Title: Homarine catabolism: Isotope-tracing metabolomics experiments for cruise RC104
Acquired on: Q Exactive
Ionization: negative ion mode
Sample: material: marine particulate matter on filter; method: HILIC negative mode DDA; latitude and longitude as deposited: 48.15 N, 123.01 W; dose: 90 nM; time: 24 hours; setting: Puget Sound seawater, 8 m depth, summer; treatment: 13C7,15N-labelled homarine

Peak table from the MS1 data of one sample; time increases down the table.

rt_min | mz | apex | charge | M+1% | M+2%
14.58 | 505.8554 | 1.9e5 | - | - | -
14.58 | 95.9510 | 1.5e5 | - | - | -
14.59 | 79.9560 | 1.2e6 | - | - | -
14.59 | 97.9629 | 1.1e6 | - | - | -
14.59 | 61.0167 | 1.0e6 | - | - | -
14.59 | 412.8313 | 5.3e5 | - | - | -
14.59 | 215.0736 | 2.8e5 | - | - | -
14.59 | 174.9365 | 2.5e5 | - | - | -
14.59 | 75.0074 | 1.9e5 | - | - | -
14.59 | 414.8277 | 1.6e5 | - | - | -
14.59 | 390.8622 | 1.4e5 | - | - | -
14.61 | 213.0738 | 2.8e5 | - | - | -
14.61 | 137.9396 | 2.8e5 | - | - | -
14.61 | 332.8373 | 1.6e5 | - | - | -
14.63 | 96.9763 | 1.0e6 | - | - | -
14.63 | 61.0170 | 6.6e5 | - | - | -
14.63 | 96.9439 | 4.3e5 | - | - | -
14.64 | 61.9871 | 2.7e6 | - | - | -
14.64 | 96.9089 | 7.7e5 | - | - | -
14.64 | 96.9837 | 1.6e5 | - | - | -
14.66 | 96.8912 | 1.2e5 | - | - | -
14.68 | 218.8938 | 1.9e5 | - | - | -
14.70 | 137.9397 | 2.7e5 | - | - | -
14.70 | 205.1592 | 1.1e5 | - | - | -
14.71 | 83.0238 | 5.2e5 | - | - | -
14.74 | 61.9870 | 2.9e6 | - | - | -
14.74 | 98.9654 | 4.4e5 | - | - | -
14.76 | 61.1152 | 3.4e5 | - | - | -
14.76 | 61.0363 | 1.7e5 | - | - | -
14.78 | 106.0397 | 2.1e6 | - | - | -
14.78 | 107.0350 | 4.6e5 | - | - | -
14.78 | 138.9365 | 3.3e5 | - | - | -
14.78 | 132.0555 | 2.1e5 | - | - | -
14.78 | 145.0509 | 2.0e5 | - | - | -
14.82 | 103.9976 | 3.1e5 | - | - | -
14.82 | 61.0008 | 2.8e5 | - | - | -
14.82 | 61.0365 | 1.0e5 | - | - | -
14.84 | 61.9870 | 2.6e6 | - | - | -
14.84 | 137.9397 | 2.9e5 | - | - | -
14.89 | 96.7128 | 1.1e5 | - | - | -
14.95 | 191.0189 | 1.3e5 | - | - | -
15.16 | 83.0238 | 3.0e5 | - | - | -
15.16 | 214.0809 | 1.2e5 | - | - | -
15.40 | 61.0004 | 9.6e4 | - | - | -
15.49 | 214.0807 | 1.1e5 | - | - | -
15.49 | 61.0168 | 1.1e5 | - | - | -
15.57 | 107.0350 | 3.3e5 | - | - | -
15.57 | 145.0508 | 1.2e5 | - | - | -
15.59 | 214.0808 | 1.1e5 | - | - | -
15.74 | 61.0005 | 1.1e5 | - | - | -
15.76 | 109.0394 | 3.5e5 | - | - | -
15.76 | 68.0128 | 1.1e5 | - | - | -
15.80 | 61.0167 | 1.3e5 | - | - | -
15.83 | 96.9684 | 6.7e6 | - | - | -
15.83 | 98.9655 | 2.6e6 | - | - | -
15.83 | 61.9870 | 2.6e6 | - | - | -
15.83 | 88.0027 | 2.2e5 | - | - | -
15.83 | 92.9586 | 1.5e5 | - | - | -
15.83 | 117.0180 | 1.2e5 | - | - | -
15.83 | 80.9155 | 1.0e5 | - | - | -
15.85 | 214.0803 | 1.3e5 | - | - | -
15.89 | 61.0007 | 9.4e4 | - | - | -
15.97 | 76.9900 | 2.3e5 | - | - | -
15.99 | 61.0004 | 1.1e5 | - | - | -
16.03 | 61.0169 | 1.0e5 | - | - | -
16.05 | 92.0240 | 1.1e5 | - | - | -
16.05 | 61.0008 | 9.2e4 | - | - | -
16.08 | 214.0809 | 1.2e5 | - | - | -
16.13 | 212.0937 | 1.0e5 | - | - | -
16.15 | 98.9655 | 1.2e5 | - | - | -
16.15 | 61.0167 | 9.1e4 | - | - | -
16.27 | 98.9655 | 1.3e5 | - | - | -
16.28 | 145.0508 | 1.4e5 | 1 | 8 | -
16.28 | 122.0347 | 9.7e4 | - | - | -
16.37 | 61.0005 | 1.0e5 | - | - | -
16.38 | 61.9870 | 1.0e6 | - | - | -
16.43 | 212.0939 | 9.9e4 | - | - | -
16.48 | 61.0167 | 1.1e5 | - | - | -
16.52 | 116.9272 | 1.8e5 | - | - | -
16.52 | 98.9655 | 1.2e5 | - | - | -
16.59 | 145.0508 | 1.4e5 | - | - | -
16.65 | 214.0809 | 1.2e5 | 1 | 14 | -
16.65 | 61.0167 | 1.2e5 | - | - | -
16.67 | 61.9870 | 1.0e6 | - | - | -
16.69 | 61.0008 | 9.2e4 | - | - | -
16.85 | 145.0508 | 1.2e5 | - | - | -
16.88 | 214.0805 | 1.1e5 | - | - | -
16.92 | 61.0170 | 1.1e5 | - | - | -
16.94 | 61.9870 | 1.1e6 | - | - | -
16.94 | 212.0545 | 1.1e5 | - | - | -
17.05 | 61.0005 | 1.3e5 | - | - | -
17.07 | 214.0806 | 1.3e5 | - | - | -
17.32 | 61.0168 | 1.3e5 | - | - | -
17.39 | 61.0007 | 1.1e5 | - | - | -
17.41 | 61.9870 | 9.7e5 | - | - | -
17.47 | 61.0004 | 1.0e5 | - | - | -
17.51 | 131.0351 | 9.4e4 | - | - | -
17.56 | 61.0007 | 1.1e5 | - | - | -
17.69 | 214.0809 | 1.3e5 | - | - | -
17.73 | 61.9870 | 9.7e5 | - | - | -
